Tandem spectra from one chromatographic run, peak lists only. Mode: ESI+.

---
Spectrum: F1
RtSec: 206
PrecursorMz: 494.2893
Mz: [485.2849, 475.2130, 353.2249, 327.1982, 309.1942, 265.1686, 238.0826, 237.0786, 221.1375, 201.1105, 199.1222, 193.0491, 177.1124, 175.0961, 133.0864, 124.0805, 117.0905, 89.0600]
rel_int: [58, 124, 130, 62, 115, 129, 62, 157, 252, 66, 102, 287, 942, 63, 1000, 69, 70, 555]

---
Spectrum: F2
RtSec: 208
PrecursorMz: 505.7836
Mz: [494.3040, 444.2744, 439.8972, 393.2096, 349.0345, 333.0796, 333.0561, 265.1684, 243.1495, 221.1395, 199.1198, 193.0486, 177.1199, 170.0320, 155.0990, 133.0867, 131.0691, 89.0591]
rel_int: [131, 102, 100, 95, 93, 104, 134, 150, 93, 201, 122, 116, 193, 90, 121, 1000, 102, 342]

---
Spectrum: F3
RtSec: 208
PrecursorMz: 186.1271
Mz: [186.1286, 164.1240, 163.9371, 163.1137, 162.0968, 157.0047, 145.9275, 145.1033, 93.0730]
rel_int: [1000, 446, 194, 511, 242, 175, 242, 852, 274]

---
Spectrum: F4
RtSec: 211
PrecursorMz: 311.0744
Mz: [311.0779, 309.3011, 309.2190, 309.1696, 293.1389, 293.1063, 275.1455, 273.1501, 257.2354, 236.9958, 235.1651, 156.0784, 155.9961, 145.0997, 108.0410, 99.0448, 92.0495, 91.0580]
rel_int: [1000, 119, 167, 96, 92, 110, 105, 198, 104, 102, 145, 207, 145, 115, 193, 164, 151, 154]

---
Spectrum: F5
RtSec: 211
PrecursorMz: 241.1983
Mz: [223.2326, 179.0560, 140.1432, 124.1343, 123.1142]
rel_int: [380, 745, 1000, 266, 807]

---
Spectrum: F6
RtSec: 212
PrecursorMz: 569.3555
Mz: [567.2998, 561.3320, 560.8621, 558.5845, 549.8448, 530.1728, 485.2928, 472.2906, 412.1385, 364.2071, 339.7194, 320.1823, 311.1993, 221.1402, 214.1134, 177.1100, 133.0839, 89.0569]
rel_int: [978, 316, 442, 361, 381, 339, 468, 400, 423, 377, 361, 358, 490, 1000, 352, 461, 623, 339]

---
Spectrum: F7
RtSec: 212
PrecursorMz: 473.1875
Mz: [463.2501, 459.3337, 459.2774, 408.2380, 394.7166, 363.7044, 305.1614, 296.1917, 295.6938, 284.1862, 277.1166, 270.1491, 243.1556, 215.0775, 190.1065, 147.0649, 121.0399, 89.0603]
rel_int: [540, 540, 524, 675, 841, 667, 976, 524, 572, 603, 540, 1000, 508, 659, 683, 659, 849, 969]

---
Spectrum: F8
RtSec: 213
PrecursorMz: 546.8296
Mz: [526.4960, 515.8908, 484.2780, 482.9474, 419.2275, 397.2476, 373.2389, 327.2105, 327.0440, 292.2014, 233.1104, 233.0689, 221.1406, 177.1126, 175.0950, 147.0665, 133.0850, 103.0392]
rel_int: [461, 500, 368, 525, 382, 375, 364, 500, 411, 421, 361, 479, 732, 1000, 379, 379, 882, 989]

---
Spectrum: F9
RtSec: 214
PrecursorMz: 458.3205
Mz: [455.2226, 442.3412, 441.3070, 422.2792, 391.9237, 365.2514, 340.2342, 339.2928, 241.0731, 228.2038, 228.1176, 189.0422, 159.1087, 133.0858, 103.0727, 100.9888, 99.0444, 89.0573]
rel_int: [141, 175, 1000, 166, 173, 191, 141, 145, 143, 164, 161, 134, 148, 353, 171, 177, 171, 295]

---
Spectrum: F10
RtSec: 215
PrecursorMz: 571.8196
Mz: [569.9529, 563.8071, 552.7775, 506.9682, 364.1286, 315.2252, 257.1011, 238.1651, 210.1167, 184.0718, 178.1165, 177.1108, 166.0789, 144.0832, 135.0873, 133.0858, 124.0765, 103.0381]
rel_int: [389, 363, 374, 355, 393, 422, 418, 407, 411, 407, 722, 937, 441, 507, 467, 1000, 385, 619]

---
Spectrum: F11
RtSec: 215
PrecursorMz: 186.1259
Mz: [181.1282, 163.1143, 162.1028, 145.1042, 127.0878, 97.0754, 95.0832, 89.0427]
rel_int: [248, 761, 145, 1000, 321, 176, 202, 202]

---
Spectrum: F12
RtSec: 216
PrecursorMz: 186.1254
Mz: [184.1377, 181.1251, 163.1146, 163.0908, 163.0132, 145.1037, 133.1011, 100.1159]
rel_int: [81, 153, 1000, 153, 42, 516, 158, 140]

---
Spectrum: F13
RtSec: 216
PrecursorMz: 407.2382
Mz: [389.1966, 355.2336, 327.2125, 326.2259, 309.1892, 287.1737, 279.1709, 263.1428, 221.1366, 200.1282, 199.1247, 188.1272, 177.1113, 175.1027, 155.0921, 144.0797, 133.0858, 89.0665]
rel_int: [166, 200, 159, 186, 213, 184, 173, 157, 200, 292, 206, 188, 616, 181, 170, 211, 1000, 195]

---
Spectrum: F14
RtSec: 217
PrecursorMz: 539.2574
Mz: [478.2431, 477.2333, 434.2107, 433.2039, 389.2033, 323.1644, 283.1794, 262.1358, 261.1344, 218.1067, 217.1060, 177.1123, 174.0838, 173.0801, 156.0742, 155.0705, 133.0869, 111.0409]
rel_int: [60, 169, 236, 1000, 48, 255, 66, 58, 399, 129, 725, 73, 55, 390, 59, 181, 90, 50]

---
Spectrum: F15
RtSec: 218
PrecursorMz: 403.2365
Mz: [401.2816, 401.2221, 387.2252, 367.1923, 351.1775, 348.1277, 317.9815, 309.1943, 257.2106, 250.1508, 177.1466, 177.1158, 176.1205, 171.1380, 146.0930, 133.0875, 125.0921, 89.0592]
rel_int: [261, 288, 166, 215, 292, 227, 169, 224, 224, 313, 227, 938, 301, 209, 325, 1000, 227, 693]

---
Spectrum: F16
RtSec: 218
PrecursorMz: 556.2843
Mz: [553.3190, 540.2841, 539.2686, 477.2385, 434.2072, 433.2054, 406.2806, 389.1774, 349.0671, 323.1662, 261.1331, 219.1204, 217.1087, 177.1093, 173.0817, 155.0721, 133.0889, 119.0846]
rel_int: [119, 145, 532, 156, 292, 1000, 132, 130, 112, 369, 382, 123, 858, 150, 222, 384, 131, 124]

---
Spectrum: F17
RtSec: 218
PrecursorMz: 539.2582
Mz: [499.1190, 488.3022, 477.2280, 474.9535, 435.2095, 434.2082, 433.2027, 389.1844, 358.0897, 350.1560, 323.1729, 321.1697, 262.1380, 261.1350, 217.1057, 173.0784, 155.0694, 107.0728]
rel_int: [105, 113, 495, 175, 128, 325, 995, 109, 125, 114, 266, 105, 109, 290, 1000, 312, 441, 104]

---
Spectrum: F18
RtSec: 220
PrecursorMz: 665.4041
Mz: [659.3889, 658.6369, 657.3984, 656.8998, 651.3452, 648.9044, 634.8879, 622.0259, 265.1637, 237.0773, 224.1756, 221.1376, 193.0459, 177.1113, 146.0956, 134.0902, 133.0841, 89.0595]
rel_int: [156, 109, 376, 220, 109, 109, 99, 170, 318, 248, 97, 257, 236, 301, 171, 109, 1000, 414]

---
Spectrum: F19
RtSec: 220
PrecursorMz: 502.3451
Mz: [485.3337, 361.6657, 351.2153, 324.1927, 296.1820, 285.0867, 284.1763, 275.1418, 228.1219, 205.1401, 198.9722, 147.1130, 133.0842, 125.0946, 107.0659, 103.0738, 89.0589, 85.0303]
rel_int: [1000, 314, 321, 278, 592, 336, 361, 282, 654, 375, 267, 585, 837, 264, 260, 509, 754, 473]

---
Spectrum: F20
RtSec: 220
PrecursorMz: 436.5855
Mz: [393.2181, 353.2165, 351.2116, 294.6765, 263.1490, 239.1373, 237.0728, 221.1351, 199.1217, 177.1588, 177.1132, 155.0999, 133.0846, 124.0818, 115.0715, 103.0405, 102.0661, 89.0585]
rel_int: [104, 150, 93, 77, 102, 96, 91, 306, 114, 78, 1000, 187, 674, 81, 89, 95, 281, 831]

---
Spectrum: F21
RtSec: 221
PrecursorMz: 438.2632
Mz: [435.3280, 405.1485, 371.2250, 296.1815, 270.8295, 265.1579, 221.1415, 199.1183, 177.1093, 176.0909, 155.1004, 133.0854, 129.0543, 117.0913, 107.0712, 102.0650, 99.0413, 89.0585]
rel_int: [185, 213, 153, 142, 224, 155, 146, 333, 601, 146, 309, 1000, 144, 161, 200, 237, 144, 608]

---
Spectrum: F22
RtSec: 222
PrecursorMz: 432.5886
Mz: [413.8398, 291.1351, 267.0192, 249.1169, 228.1202, 221.1389, 211.1270, 208.0944, 205.0387, 199.1233, 194.0483, 193.1315, 177.1128, 175.0769, 173.1138, 155.1031, 133.0845, 117.0995]
rel_int: [235, 166, 215, 262, 1000, 200, 184, 184, 182, 222, 177, 164, 364, 191, 202, 286, 448, 228]

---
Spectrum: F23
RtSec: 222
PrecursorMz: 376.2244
Mz: [374.2496, 359.2245, 358.2215, 356.2891, 331.1631, 323.2336, 261.1170, 258.1689, 246.1673, 240.2330, 206.1348, 193.1264, 190.1307, 189.1307, 188.1275, 133.0997, 117.0524, 114.0895]
rel_int: [61, 155, 526, 57, 54, 64, 69, 66, 89, 62, 114, 59, 104, 168, 1000, 60, 84, 53]

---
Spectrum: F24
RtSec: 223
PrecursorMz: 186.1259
Mz: [186.1290, 181.1293, 164.1223, 163.1145, 162.0029, 161.1161, 158.1257, 145.1042, 130.1201, 127.9556, 127.0907, 114.0819, 100.9661, 89.0414]
rel_int: [1000, 226, 91, 813, 100, 237, 151, 336, 98, 118, 166, 114, 150, 121]

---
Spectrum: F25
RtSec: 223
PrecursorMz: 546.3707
Mz: [529.3647, 514.2384, 501.2002, 500.4907, 413.1899, 393.0506, 325.2028, 301.0678, 232.1258, 209.1581, 179.1191, 177.1159, 147.1376, 147.1044, 133.0819, 117.0970, 103.0764, 89.0623]
rel_int: [1000, 407, 327, 433, 334, 373, 319, 319, 331, 357, 384, 768, 342, 760, 802, 399, 407, 730]

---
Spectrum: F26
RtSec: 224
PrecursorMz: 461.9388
Mz: [265.1633, 243.1524, 221.1394, 219.1219, 199.1268, 190.1190, 177.1120, 164.1028, 161.1189, 155.0987, 146.0915, 144.0782, 134.0917, 133.0856, 131.0730, 124.0819, 102.0674, 89.0601]
rel_int: [88, 112, 291, 71, 154, 86, 801, 67, 53, 349, 110, 61, 67, 1000, 64, 186, 95, 794]

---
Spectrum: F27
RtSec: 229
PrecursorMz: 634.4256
Mz: [631.9114, 618.4034, 604.7877, 594.2936, 577.3076, 548.8216, 532.2751, 513.2480, 469.2293, 448.2309, 308.2148, 243.1510, 209.1191, 177.1132, 159.1126, 147.1039, 133.0867, 89.0597]
rel_int: [517, 668, 825, 744, 616, 726, 616, 535, 517, 569, 593, 692, 709, 1000, 593, 511, 599, 698]

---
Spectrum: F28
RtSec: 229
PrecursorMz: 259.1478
Mz: [259.1508, 257.0544, 214.2178, 195.9586, 185.0773, 179.0036, 177.1639, 154.9666, 149.1336, 129.0549, 111.0415, 101.0864, 101.0583]
rel_int: [1000, 104, 84, 98, 81, 44, 98, 77, 76, 271, 236, 102, 77]

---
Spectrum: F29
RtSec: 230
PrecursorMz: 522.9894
Mz: [521.3345, 295.6992, 279.8418, 265.1639, 222.1417, 221.1384, 219.1219, 218.0981, 199.1237, 177.1112, 176.1187, 173.0809, 168.1059, 133.0851, 117.0918, 103.0362, 89.0599, 85.0590]
rel_int: [397, 95, 99, 188, 114, 531, 95, 100, 328, 576, 115, 158, 197, 1000, 194, 106, 536, 97]

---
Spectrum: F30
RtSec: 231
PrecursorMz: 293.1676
Mz: [281.8918, 275.1642, 248.1717, 247.1704, 229.1607, 211.1473, 204.0953, 201.1649, 180.0975, 173.0982, 173.0247, 159.1263, 157.0525, 136.0676, 123.0782, 121.0609, 119.0869, 109.1000]
rel_int: [119, 138, 417, 1000, 319, 119, 109, 418, 119, 123, 123, 151, 148, 110, 115, 134, 190, 296]

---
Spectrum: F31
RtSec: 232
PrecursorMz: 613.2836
Mz: [611.3458, 607.3425, 594.3718, 593.3713, 579.6024, 494.2671, 431.3030, 405.1421, 395.3124, 395.2737, 371.0634, 362.2808, 309.1162, 254.1983, 166.0496, 147.0664, 146.0889, 133.0868]
rel_int: [339, 324, 277, 1000, 313, 280, 578, 558, 369, 310, 269, 301, 466, 292, 316, 611, 262, 504]

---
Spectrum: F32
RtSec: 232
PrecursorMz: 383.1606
Mz: [383.1583, 367.1894, 366.1646, 365.1576, 364.2435, 349.2198, 339.1809, 296.1669, 279.0854, 271.1829, 201.1370, 194.0164, 193.0123, 146.9947, 134.1212, 105.0914, 88.0847, 87.0800]
rel_int: [47, 48, 126, 361, 70, 48, 74, 50, 375, 49, 47, 111, 1000, 53, 47, 152, 50, 435]

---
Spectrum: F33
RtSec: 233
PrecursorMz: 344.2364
Mz: [327.6724, 327.2352, 326.2711, 326.2342, 310.2429, 310.1001, 308.3110, 308.2184, 251.1989, 237.0851, 234.1910, 232.1130, 214.1472, 163.1470, 126.0540, 121.1008, 113.0960, 105.0696]
rel_int: [213, 194, 176, 1000, 228, 217, 213, 172, 456, 185, 148, 168, 157, 163, 206, 252, 230, 153]

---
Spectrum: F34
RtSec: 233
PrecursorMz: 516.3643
Mz: [516.3668, 507.2802, 503.3147, 500.3281, 499.3513, 496.2502, 476.1966, 452.2397, 384.2256, 307.2409, 287.0876, 249.1935, 228.1303, 219.0673, 205.1837, 175.1073, 103.0756, 89.0662]
rel_int: [1000, 194, 286, 534, 887, 202, 197, 280, 259, 189, 210, 221, 175, 237, 385, 461, 410, 248]

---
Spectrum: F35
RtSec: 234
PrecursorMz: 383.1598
Mz: [381.2267, 367.1830, 365.2476, 365.1620, 303.1629, 280.0884, 279.0868, 262.9409, 261.0734, 220.1619, 219.1768, 211.0262, 194.0149, 193.0127, 175.0043, 123.0710, 105.0908, 87.0802]
rel_int: [56, 51, 68, 126, 60, 56, 280, 51, 95, 75, 61, 80, 60, 750, 74, 58, 1000, 811]

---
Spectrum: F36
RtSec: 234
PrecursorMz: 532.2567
Mz: [432.3183, 431.3095, 413.3076, 325.1654, 309.1288, 273.0979, 271.2056, 253.1944, 231.0878, 177.1087, 147.1161, 147.0632, 145.0450, 130.0573, 129.0550, 103.0383, 101.0591, 85.0275]
rel_int: [322, 460, 506, 262, 266, 336, 654, 652, 228, 254, 272, 936, 354, 378, 1000, 266, 216, 568]

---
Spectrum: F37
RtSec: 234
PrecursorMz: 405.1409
Mz: [388.2011, 382.2132, 372.2102, 368.2155, 367.1710, 360.2421, 349.1956, 331.0901, 319.0667, 317.2057, 302.1299, 287.0989, 278.2288, 269.1776, 261.1145, 237.1725, 227.1208, 143.0775]
rel_int: [437, 583, 1000, 456, 592, 573, 524, 728, 718, 631, 650, 602, 728, 641, 650, 641, 689, 641]

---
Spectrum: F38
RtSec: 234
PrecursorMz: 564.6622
Mz: [501.5011, 427.7519, 357.2441, 299.0200, 245.1304, 237.0041, 221.1389, 199.1272, 177.1125, 177.0879, 168.1017, 155.0986, 146.0915, 135.0891, 133.0844, 90.0606, 89.0579, 87.0480]
rel_int: [160, 144, 195, 169, 158, 139, 723, 179, 1000, 151, 145, 185, 193, 215, 689, 185, 397, 150]

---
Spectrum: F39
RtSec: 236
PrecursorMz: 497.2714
Mz: [462.3108, 459.1842, 447.2362, 383.1921, 350.1766, 284.1391, 268.1337, 237.0773, 218.1040, 198.1842, 196.0796, 193.0473, 188.1035, 177.1094, 156.9851, 152.0556, 133.0843, 132.0739]
rel_int: [177, 197, 166, 182, 228, 245, 168, 690, 269, 177, 362, 1000, 170, 348, 182, 187, 393, 271]

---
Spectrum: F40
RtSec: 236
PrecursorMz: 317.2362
Mz: [199.1868, 198.1853]
rel_int: [153, 1000]

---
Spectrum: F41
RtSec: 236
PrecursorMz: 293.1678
Mz: [291.1567, 257.1760, 248.1708, 247.1674, 235.1582, 229.1605, 229.1174, 228.1313, 227.2174, 217.1212, 212.1312, 207.1422, 185.0926, 173.0961, 169.1011, 135.0794, 131.0816, 120.0636]
rel_int: [350, 227, 229, 1000, 240, 332, 143, 187, 164, 156, 195, 168, 348, 131, 184, 328, 137, 131]

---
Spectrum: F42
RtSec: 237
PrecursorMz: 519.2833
Mz: [517.3969, 516.3885, 516.3109, 513.2795, 502.2745, 457.0682, 402.2261, 369.1500, 353.1873, 325.1396, 324.0997, 298.1738, 228.1245, 227.1297, 194.0535, 193.0485, 179.0362, 133.0923]
rel_int: [95, 89, 136, 94, 99, 95, 96, 86, 85, 130, 85, 126, 113, 93, 126, 1000, 104, 161]

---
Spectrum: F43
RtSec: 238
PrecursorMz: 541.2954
Mz: [535.2686, 532.7970, 510.0190, 498.4880, 493.7850, 369.1461, 361.7303, 325.1171, 302.0441, 281.1047, 237.0765, 230.1338, 194.0543, 193.0488, 177.1143, 147.0980, 133.0857, 124.0785]
rel_int: [166, 342, 114, 124, 100, 115, 120, 97, 105, 218, 795, 103, 146, 1000, 265, 112, 398, 114]

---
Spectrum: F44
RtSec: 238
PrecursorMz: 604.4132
Mz: [604.4216, 601.9222, 587.4025, 546.2513, 545.2698, 511.3333, 469.7927, 371.1791, 277.1397, 255.0914, 252.2270, 235.1140, 215.1278, 148.0663, 147.1024, 133.0822, 132.0722, 103.0395]
rel_int: [1000, 167, 348, 173, 163, 241, 208, 163, 161, 156, 193, 156, 171, 234, 179, 461, 160, 200]

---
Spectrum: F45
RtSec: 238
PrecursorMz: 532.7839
Mz: [530.3641, 522.2273, 513.3258, 503.7482, 353.1088, 331.1942, 273.9696, 237.0748, 233.0732, 221.1381, 194.0594, 193.0494, 188.1288, 171.1119, 133.0859, 114.0901, 89.0623, 87.0426]
rel_int: [159, 174, 226, 162, 157, 160, 131, 583, 160, 281, 136, 1000, 133, 207, 331, 131, 133, 133]

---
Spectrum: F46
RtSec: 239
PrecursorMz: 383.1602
Mz: [381.2628, 367.2481, 366.1515, 365.1573, 364.2505, 301.1929, 297.0921, 279.0834, 243.1727, 211.0208, 210.1144, 193.0111, 190.9642, 163.1043, 157.0874, 106.0955, 105.0903, 87.0790]
rel_int: [52, 64, 56, 173, 48, 46, 59, 78, 49, 65, 65, 396, 75, 57, 57, 55, 1000, 286]

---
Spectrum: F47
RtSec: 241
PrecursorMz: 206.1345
Mz: [206.1384, 189.1398, 188.1220, 170.1175, 167.0083, 102.0527, 76.0744]
rel_int: [1000, 88, 91, 254, 85, 118, 147]

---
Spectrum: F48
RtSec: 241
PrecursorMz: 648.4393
Mz: [648.4464, 631.4183, 609.3196, 549.1943, 536.7792, 518.2921, 498.3564, 482.3303, 378.2262, 376.2385, 347.1643, 337.2504, 243.1481, 239.1531, 220.1623, 166.0872, 133.0866, 89.0594]
rel_int: [1000, 244, 196, 215, 246, 187, 211, 182, 196, 189, 222, 400, 189, 211, 198, 193, 615, 202]

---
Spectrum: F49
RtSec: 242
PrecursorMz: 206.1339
Mz: [188.1284, 171.9126]
rel_int: [1000, 160]

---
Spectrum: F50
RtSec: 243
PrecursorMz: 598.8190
Mz: [596.3686, 589.3010, 556.2761, 406.7582, 346.7149, 314.2044, 313.0931, 307.1141, 295.1552, 281.0987, 237.0766, 237.0450, 193.0489, 177.1108, 161.0818, 133.0887, 131.0621, 89.0571]
rel_int: [187, 225, 198, 233, 193, 178, 215, 251, 210, 214, 314, 178, 1000, 189, 221, 420, 197, 338]

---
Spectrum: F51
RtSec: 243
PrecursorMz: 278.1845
Mz: [276.0282, 234.1416, 233.1328, 232.1227, 218.1108, 206.1043, 205.1008, 204.0946, 193.0989, 192.0836, 191.0849, 190.0707, 188.0766, 178.0780, 155.0821, 117.0689, 105.0673, 91.0506]
rel_int: [70, 320, 1000, 66, 325, 156, 247, 104, 86, 216, 668, 72, 100, 126, 154, 215, 79, 205]

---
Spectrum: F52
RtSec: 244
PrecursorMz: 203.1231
Mz: [186.1196, 185.1165, 174.1100, 168.0950, 147.0632, 130.8998, 130.0590, 129.0524, 112.0472, 111.0449, 101.1142, 101.0559]
rel_int: [73, 714, 74, 41, 22, 40, 127, 1000, 71, 215, 22, 78]

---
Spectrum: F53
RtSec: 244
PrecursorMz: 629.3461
Mz: [569.3193, 425.0823, 369.1511, 347.7011, 325.1236, 317.7122, 301.2137, 274.1953, 237.0744, 219.0290, 205.1004, 193.0479, 181.0631, 177.1112, 149.0194, 133.0831, 131.1047, 117.0898]
rel_int: [173, 156, 282, 154, 184, 138, 125, 150, 719, 121, 251, 1000, 157, 315, 207, 254, 131, 131]

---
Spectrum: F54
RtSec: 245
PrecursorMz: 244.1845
Mz: [227.1823, 226.1799, 210.1749, 209.1725, 208.1704, 198.1871, 181.1666, 180.1655, 174.1364, 163.1450, 161.1306, 145.1005, 135.1143, 114.0935, 111.0796, 98.1081, 97.0970, 97.0634]
rel_int: [215, 1000, 56, 45, 62, 119, 62, 87, 52, 203, 47, 72, 62, 82, 68, 81, 63, 60]

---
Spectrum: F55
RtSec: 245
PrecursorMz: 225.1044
Mz: [225.1071, 208.1699, 198.1854, 163.1452, 107.0907]
rel_int: [1000, 59, 49, 57, 90]

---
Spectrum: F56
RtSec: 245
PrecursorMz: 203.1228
Mz: [192.9331, 185.1444, 185.1169, 130.0606, 129.0544, 111.0467, 101.0582]
rel_int: [40, 326, 864, 195, 1000, 738, 270]

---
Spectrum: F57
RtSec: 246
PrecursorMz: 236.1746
Mz: [236.1774, 227.2275, 226.2140, 202.1212, 184.1741, 183.1751, 172.1144, 171.1124, 165.1674, 153.1005, 145.1005, 143.0909, 141.0985, 131.0036, 126.0791, 109.1004, 97.1018, 95.0844]
rel_int: [115, 26, 293, 26, 23, 238, 116, 1000, 26, 34, 74, 31, 46, 23, 58, 111, 23, 64]

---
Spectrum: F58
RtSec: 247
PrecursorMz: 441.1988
Mz: [431.2706, 425.3042, 415.9666, 373.2283, 367.1545, 345.0992, 337.1965, 294.6876, 257.1465, 253.1166, 252.9919, 244.7523, 237.0717, 223.0991, 192.1382, 179.0618, 149.0194, 133.0821]
rel_int: [800, 760, 680, 980, 890, 630, 820, 1000, 880, 990, 620, 690, 710, 920, 620, 910, 780, 830]

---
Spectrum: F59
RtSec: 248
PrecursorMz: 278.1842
Mz: [259.2061, 234.1340, 233.1334, 219.0037, 218.1104, 205.1058, 203.0860, 194.1026, 192.0917, 191.0847, 190.0735, 179.0891, 178.0721, 176.9736, 155.0845, 117.0693, 105.0695, 91.0548]
rel_int: [84, 196, 1000, 78, 212, 116, 207, 83, 87, 874, 91, 269, 140, 98, 129, 511, 244, 387]

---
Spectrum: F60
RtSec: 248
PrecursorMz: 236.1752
Mz: [227.2177, 226.2164, 219.1354, 214.0832, 183.1703, 183.1524, 177.9958, 173.0368, 172.1257, 171.1409, 171.1132, 164.1343, 96.0916, 95.0856, 85.1003]
rel_int: [45, 176, 45, 68, 57, 74, 30, 89, 64, 84, 1000, 81, 67, 78, 36]

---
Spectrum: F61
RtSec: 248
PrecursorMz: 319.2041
Mz: [319.2053, 302.2024, 301.2332, 301.1993, 255.1679, 247.2035, 233.1375, 221.1302, 216.1288, 215.1290, 198.1389, 197.1214, 161.1434, 147.0628, 135.0476, 111.0437, 101.0604, 85.0694]
rel_int: [416, 382, 251, 1000, 249, 152, 162, 155, 418, 928, 196, 379, 239, 162, 208, 290, 186, 365]

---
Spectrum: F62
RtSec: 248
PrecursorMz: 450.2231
Mz: [437.9015, 435.2608, 434.2138, 433.2084, 414.2421, 407.0042, 390.0245, 389.1757, 366.2541, 306.1651, 246.0603, 226.0359, 217.1070, 193.0503, 177.1077, 173.0688, 155.0683, 133.0826]
rel_int: [65, 51, 114, 1000, 63, 61, 55, 83, 46, 50, 47, 80, 46, 129, 67, 58, 219, 54]

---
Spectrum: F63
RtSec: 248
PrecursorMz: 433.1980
Mz: [431.2291, 367.0814, 353.1884, 331.1956, 323.2040, 303.1433, 272.1480, 271.1174, 250.1696, 241.1928, 228.1201, 217.1042, 201.0817, 196.1678, 173.0979, 173.0808, 155.0701, 133.0856]
rel_int: [306, 178, 242, 195, 176, 202, 178, 259, 190, 185, 499, 366, 259, 183, 183, 173, 1000, 197]

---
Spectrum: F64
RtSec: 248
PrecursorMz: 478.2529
Mz: [476.3669, 456.7512, 442.2557, 433.2123, 420.2073, 281.1046, 228.1242, 225.1364, 219.0704, 193.0513, 176.1164, 146.0918, 133.0844, 121.0715, 117.0439, 104.1028, 89.0636, 87.0458]
rel_int: [255, 294, 249, 264, 282, 249, 451, 318, 303, 433, 255, 282, 1000, 318, 267, 312, 552, 651]

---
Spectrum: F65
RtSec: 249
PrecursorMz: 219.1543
Mz: [202.1509, 201.1494, 145.1224, 128.1142, 127.1115, 112.0761, 109.0998]
rel_int: [144, 1000, 60, 82, 883, 23, 86]

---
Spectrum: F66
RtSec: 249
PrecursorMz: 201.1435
Mz: [185.1276, 145.1218, 128.1162, 127.1135]
rel_int: [357, 1000, 395, 908]

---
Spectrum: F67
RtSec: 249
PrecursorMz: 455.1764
Mz: [451.0193, 445.2401, 440.2933, 439.2883, 430.9932, 394.1785, 362.9975, 324.1264, 305.1300, 298.1301, 277.2196, 277.1537, 252.9848, 237.0180, 233.0339, 228.1274, 177.1116, 133.0861]
rel_int: [1000, 437, 700, 913, 500, 512, 506, 425, 675, 456, 519, 544, 525, 563, 494, 456, 462, 481]

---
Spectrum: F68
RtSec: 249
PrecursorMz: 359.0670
Mz: [357.1961, 345.1501, 342.1612, 342.0662, 341.0733, 339.0250, 322.1999, 313.0713, 291.0930, 287.0312, 267.1610, 256.2276, 241.2004, 194.0534, 193.0509, 192.9780, 181.1208, 149.0210]
rel_int: [73, 72, 116, 84, 152, 98, 72, 72, 106, 70, 79, 196, 108, 196, 1000, 117, 69, 174]

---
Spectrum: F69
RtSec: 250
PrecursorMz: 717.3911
Mz: [714.3975, 711.3994, 549.4131, 511.1990, 471.1828, 442.7184, 411.1620, 382.1360, 354.2273, 353.2282, 336.1277, 317.1464, 279.1234, 241.1392, 240.0993, 237.0727, 193.0555, 133.0845]
rel_int: [464, 372, 383, 368, 372, 379, 360, 444, 414, 1000, 341, 341, 337, 383, 341, 464, 406, 583]

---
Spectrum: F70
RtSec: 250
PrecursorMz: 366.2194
Mz: [364.2195, 348.2171, 347.1846, 317.2073, 316.2022, 285.1919, 278.1591, 255.1755, 241.1336, 227.1489, 209.1356, 187.0990, 186.1356, 171.1221, 163.0753, 158.0555, 147.0790, 144.0930]
rel_int: [531, 358, 547, 399, 802, 432, 321, 1000, 354, 317, 321, 362, 366, 399, 321, 391, 325, 366]

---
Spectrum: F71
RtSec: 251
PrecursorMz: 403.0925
Mz: [386.0865, 385.1991, 385.0943, 369.2378, 361.2066, 360.0718, 359.0766, 342.0595, 341.0638, 297.0350, 265.1501, 238.0803, 237.0759, 235.0987, 213.0746, 194.0513, 193.0477, 133.0846]
rel_int: [70, 63, 774, 50, 53, 89, 555, 57, 410, 56, 57, 75, 392, 55, 50, 145, 1000, 71]

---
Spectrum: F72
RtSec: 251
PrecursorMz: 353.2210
Mz: [335.0880, 333.2128, 328.0752, 290.1837, 289.1136, 287.2032, 261.1561, 242.1969, 236.0752, 233.0620, 215.1425, 195.0963, 181.0614, 155.0665, 153.0906, 151.1064, 149.0948, 137.1041]
rel_int: [476, 379, 545, 462, 538, 669, 428, 545, 483, 462, 441, 434, 676, 738, 400, 641, 565, 1000]

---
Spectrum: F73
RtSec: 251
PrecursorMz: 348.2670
Mz: [331.1794, 296.2238, 295.2254, 287.2034, 285.1802, 277.2133, 258.1854, 257.1886, 229.1170, 213.1446, 195.1381, 183.0276, 173.1190, 171.1029, 155.1086, 149.1300, 133.0986, 101.0598]
rel_int: [242, 368, 911, 277, 589, 541, 247, 804, 347, 524, 1000, 263, 707, 274, 293, 422, 296, 245]

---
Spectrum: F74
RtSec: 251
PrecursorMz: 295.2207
Mz: [295.2236, 279.2289, 278.2227, 278.1957, 278.0342, 277.2167, 277.0395, 233.1348, 231.2141, 189.1314, 189.1107, 183.1358, 179.1432, 177.1216, 160.9763, 159.9776, 151.1094, 149.1314]
rel_int: [264, 161, 146, 198, 161, 1000, 300, 204, 127, 164, 125, 148, 145, 164, 146, 161, 396, 125]

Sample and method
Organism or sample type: Homo sapiens
Mass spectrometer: maXis
Preparation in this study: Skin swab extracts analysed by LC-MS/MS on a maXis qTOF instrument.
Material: skin swab extract
Data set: skin swabs
Tags: skin swabs, lesions
